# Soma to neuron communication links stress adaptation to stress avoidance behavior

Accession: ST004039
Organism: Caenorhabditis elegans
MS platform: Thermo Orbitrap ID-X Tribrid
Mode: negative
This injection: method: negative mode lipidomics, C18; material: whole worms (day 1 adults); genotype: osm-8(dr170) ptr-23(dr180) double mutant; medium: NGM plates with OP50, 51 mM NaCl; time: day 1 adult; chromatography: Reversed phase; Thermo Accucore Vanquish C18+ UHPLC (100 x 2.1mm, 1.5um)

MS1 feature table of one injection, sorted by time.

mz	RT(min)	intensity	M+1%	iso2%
340.2935	2.88	6.9e4	-	-
591.3019	2.88	6.2e4	-	-
567.1547	2.88	5.1e4	-	-
593.0987	2.91	1.1e5	-	-
575.3071	2.91	7.8e4	-	-
369.2280	2.91	7.0e4	-	-
515.3222	2.91	6.9e4	-	-
531.2443	2.91	6.9e4	-	-
516.1575	2.91	6.7e4	-	-
555.2790	2.91	5.6e4	-	-
543.2810	2.91	5.5e4	-	-
371.1343	2.91	4.8e4	-	-
497.3479	2.91	4.7e4	-	-
499.3274	2.91	4.4e4	-	-
337.1426	2.93	1.8e5	-	-
423.2026	2.93	1.6e5	-	-
752.4346	2.93	9.6e4	-	-
320.2593	2.93	6.7e4	-	-
446.2473	2.93	5.2e4	-	-
415.1603	2.93	5.0e4	-	-
360.1741	2.93	4.6e4	-	-
347.1710	2.96	4.1e5	-	-
458.8536	2.96	2.4e5	-	-
603.3390	2.96	1.1e5	-	-
634.3720	2.99	2.4e5	41	-
456.8562	2.99	2.3e5	-	-
460.8510	2.99	1.2e5	-	-
421.2440	2.99	6.4e4	-	-
457.1023	2.99	5.7e4	-	-
490.2935	2.99	5.5e4	-	-
708.4088	2.99	5.1e4	-	-
389.3269	3.01	2.6e5	25	-
597.2888	3.01	2.3e5	39	-
546.2810	3.01	1.2e5	-	-
768.4295	3.01	5.1e4	-	-
662.3650	3.01	4.6e4	-	-
664.3827	3.04	1.3e5	44	-
730.4293	3.04	8.4e4	-	-
433.2803	3.04	6.4e4	-	-
345.1187	3.04	5.7e4	-	-
